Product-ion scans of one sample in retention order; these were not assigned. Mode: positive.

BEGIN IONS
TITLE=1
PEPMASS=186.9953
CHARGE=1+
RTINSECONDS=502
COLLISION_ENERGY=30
104.993 999
END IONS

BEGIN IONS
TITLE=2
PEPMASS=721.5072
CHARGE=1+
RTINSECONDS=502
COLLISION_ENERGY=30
59.061 999
END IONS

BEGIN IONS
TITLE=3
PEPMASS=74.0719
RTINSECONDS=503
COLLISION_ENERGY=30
57.046 999
74.072 387
END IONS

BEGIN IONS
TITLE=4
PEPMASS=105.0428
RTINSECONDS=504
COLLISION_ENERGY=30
60.081 677
61.085 999
89.938 263
98.926 320
99.950 299
END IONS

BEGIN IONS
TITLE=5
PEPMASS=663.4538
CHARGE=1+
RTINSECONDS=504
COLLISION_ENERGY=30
383.141 96
439.203 454
495.266 999
551.329 135
END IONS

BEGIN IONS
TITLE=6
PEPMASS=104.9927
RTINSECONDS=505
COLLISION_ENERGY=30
57.069 653
60.081 999
61.085 866
END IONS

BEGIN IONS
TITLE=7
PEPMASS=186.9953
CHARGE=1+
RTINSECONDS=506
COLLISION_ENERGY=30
104.993 999
END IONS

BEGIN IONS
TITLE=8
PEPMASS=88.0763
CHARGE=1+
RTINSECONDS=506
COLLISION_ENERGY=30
55.060 152
59.050 999
68.067 141
70.066 186
88.076 735
END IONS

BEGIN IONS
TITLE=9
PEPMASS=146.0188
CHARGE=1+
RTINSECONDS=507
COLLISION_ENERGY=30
59.946 782
84.082 911
128.108 976
131.159 999
139.019 795
END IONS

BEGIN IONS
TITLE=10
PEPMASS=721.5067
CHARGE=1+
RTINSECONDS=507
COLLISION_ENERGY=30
59.061 999
END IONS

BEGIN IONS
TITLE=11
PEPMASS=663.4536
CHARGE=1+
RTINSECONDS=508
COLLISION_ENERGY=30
383.141 99
439.203 473
495.266 999
551.329 133
END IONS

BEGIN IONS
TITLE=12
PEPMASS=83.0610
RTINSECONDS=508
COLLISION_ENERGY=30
56.050 46
81.021 5
83.061 999
END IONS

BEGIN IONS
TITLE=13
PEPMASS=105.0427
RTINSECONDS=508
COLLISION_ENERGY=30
60.081 934
61.085 999
64.054 313
93.980 300
94.962 354
END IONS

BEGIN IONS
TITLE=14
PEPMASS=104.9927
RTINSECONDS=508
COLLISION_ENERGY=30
60.081 602
61.085 999
72.940 477
END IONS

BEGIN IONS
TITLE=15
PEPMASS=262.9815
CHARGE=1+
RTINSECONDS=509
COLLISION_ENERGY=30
104.993 999
END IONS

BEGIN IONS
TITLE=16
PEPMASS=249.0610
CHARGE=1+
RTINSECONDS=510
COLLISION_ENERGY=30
74.990 9
104.993 275
117.988 32
151.123 18
167.918 9
190.134 48
206.174 8
207.882 9
232.756 9
249.061 999
END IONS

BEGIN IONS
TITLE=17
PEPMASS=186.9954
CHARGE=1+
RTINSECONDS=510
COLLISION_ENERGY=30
104.993 999
END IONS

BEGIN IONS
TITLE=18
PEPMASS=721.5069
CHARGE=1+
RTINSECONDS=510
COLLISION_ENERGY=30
59.061 999
END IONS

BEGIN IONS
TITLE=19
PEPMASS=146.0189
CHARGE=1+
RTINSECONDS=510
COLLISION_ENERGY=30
55.003 329
91.055 386
118.065 999
121.126 391
END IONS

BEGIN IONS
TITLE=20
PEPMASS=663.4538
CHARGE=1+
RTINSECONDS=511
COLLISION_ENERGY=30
57.071 33
383.141 95
439.204 429
495.266 999
551.329 118
END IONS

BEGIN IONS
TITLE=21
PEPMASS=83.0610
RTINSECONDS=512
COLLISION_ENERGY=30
56.050 43
57.930 9
65.078 7
78.066 9
83.061 999
END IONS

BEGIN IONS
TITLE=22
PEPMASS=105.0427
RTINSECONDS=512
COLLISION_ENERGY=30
53.961 418
60.081 999
61.085 807
END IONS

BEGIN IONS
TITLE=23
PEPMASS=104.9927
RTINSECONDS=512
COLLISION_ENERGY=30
60.081 773
61.085 999
82.974 609
END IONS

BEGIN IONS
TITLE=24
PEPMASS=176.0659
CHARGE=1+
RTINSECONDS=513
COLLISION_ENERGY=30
87.045 9
117.055 9
118.086 21
135.003 8
176.066 999
END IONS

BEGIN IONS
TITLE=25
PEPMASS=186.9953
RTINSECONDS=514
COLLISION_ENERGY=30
104.993 999
END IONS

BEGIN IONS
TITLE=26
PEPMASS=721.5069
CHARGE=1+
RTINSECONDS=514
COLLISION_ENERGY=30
59.061 999
END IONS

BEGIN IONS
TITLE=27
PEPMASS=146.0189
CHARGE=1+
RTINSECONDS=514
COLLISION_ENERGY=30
56.889 365
60.081 890
69.896 398
110.961 431
118.065 999
END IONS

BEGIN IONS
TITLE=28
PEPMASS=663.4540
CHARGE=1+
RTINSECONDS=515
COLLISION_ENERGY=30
383.141 91
439.203 438
495.266 999
551.329 128
END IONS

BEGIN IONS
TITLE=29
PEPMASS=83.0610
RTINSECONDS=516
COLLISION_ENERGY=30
55.030 11
56.050 56
83.061 999
END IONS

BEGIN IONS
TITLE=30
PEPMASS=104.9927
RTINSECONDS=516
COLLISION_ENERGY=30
60.081 745
61.085 999
91.091 471
END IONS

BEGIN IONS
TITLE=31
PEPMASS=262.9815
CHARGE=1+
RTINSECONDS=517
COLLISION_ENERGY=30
104.993 999
END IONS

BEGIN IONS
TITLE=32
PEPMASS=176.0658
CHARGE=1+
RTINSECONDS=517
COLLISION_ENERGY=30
87.045 8
117.055 7
118.087 11
135.003 9
176.066 999
END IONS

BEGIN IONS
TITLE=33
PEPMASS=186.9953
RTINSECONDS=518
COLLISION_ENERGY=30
104.993 999
END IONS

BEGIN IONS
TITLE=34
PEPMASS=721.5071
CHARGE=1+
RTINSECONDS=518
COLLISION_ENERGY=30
59.061 999
END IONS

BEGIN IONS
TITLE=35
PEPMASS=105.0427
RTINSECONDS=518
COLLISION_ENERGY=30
51.078 543
60.081 825
61.085 999
END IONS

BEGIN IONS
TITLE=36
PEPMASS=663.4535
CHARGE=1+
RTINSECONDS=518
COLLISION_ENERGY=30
383.141 96
439.203 458
495.266 999
551.328 128
END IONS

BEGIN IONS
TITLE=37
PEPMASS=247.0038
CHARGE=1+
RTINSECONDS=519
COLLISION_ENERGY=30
104.993 999
124.087 149
END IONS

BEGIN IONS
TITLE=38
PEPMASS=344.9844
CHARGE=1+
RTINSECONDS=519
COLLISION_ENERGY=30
104.993 999
180.978 38
262.982 175
END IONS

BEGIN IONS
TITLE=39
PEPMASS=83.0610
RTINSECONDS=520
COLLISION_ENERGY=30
54.893 6
56.050 41
57.015 5
78.898 5
83.061 999
END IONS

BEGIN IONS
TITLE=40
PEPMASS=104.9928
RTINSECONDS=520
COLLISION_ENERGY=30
52.064 346
61.085 999
86.105 380
END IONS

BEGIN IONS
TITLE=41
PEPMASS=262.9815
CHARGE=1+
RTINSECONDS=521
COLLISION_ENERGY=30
104.993 999
END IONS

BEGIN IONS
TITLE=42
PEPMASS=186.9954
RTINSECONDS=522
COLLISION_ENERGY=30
104.993 999
END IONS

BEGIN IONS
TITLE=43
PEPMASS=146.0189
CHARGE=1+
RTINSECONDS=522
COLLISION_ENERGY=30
86.955 943
110.097 999
124.014 912
END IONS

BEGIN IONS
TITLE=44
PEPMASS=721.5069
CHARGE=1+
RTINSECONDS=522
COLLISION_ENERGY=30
59.061 999
END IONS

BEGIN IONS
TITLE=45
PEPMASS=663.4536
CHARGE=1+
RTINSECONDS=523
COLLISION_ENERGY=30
383.141 95
439.203 446
495.266 999
551.329 127
END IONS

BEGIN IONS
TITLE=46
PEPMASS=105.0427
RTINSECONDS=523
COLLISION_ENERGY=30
60.081 254
61.085 999
85.887 218
END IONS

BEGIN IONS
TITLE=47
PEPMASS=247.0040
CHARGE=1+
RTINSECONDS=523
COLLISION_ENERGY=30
104.993 999
124.087 123
END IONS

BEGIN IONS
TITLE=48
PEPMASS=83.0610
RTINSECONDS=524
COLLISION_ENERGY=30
55.030 8
56.050 42
83.061 999
END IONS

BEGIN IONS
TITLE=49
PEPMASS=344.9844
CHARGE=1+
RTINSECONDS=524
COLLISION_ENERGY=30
104.993 999
180.978 36
262.982 172
END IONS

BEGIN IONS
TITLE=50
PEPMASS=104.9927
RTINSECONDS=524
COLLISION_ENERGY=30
55.644 545
57.301 549
60.081 999
61.085 854
62.505 550
73.850 542
END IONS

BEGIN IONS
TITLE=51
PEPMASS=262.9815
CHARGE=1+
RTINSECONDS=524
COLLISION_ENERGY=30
104.993 999
END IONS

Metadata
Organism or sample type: Mus musculus
Mass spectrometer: Thermo Q Exactive HF-X Orbitrap
This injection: treatment: fed (control); method: HILIC positive mode; genotype: wild type; extract: acetonitrile/methanol/water 4/4/2; material: Liver; chromatography: HILIC; Merck ZIC-HILIC (2.1x100 mm, 3.5 μm)
Dataset: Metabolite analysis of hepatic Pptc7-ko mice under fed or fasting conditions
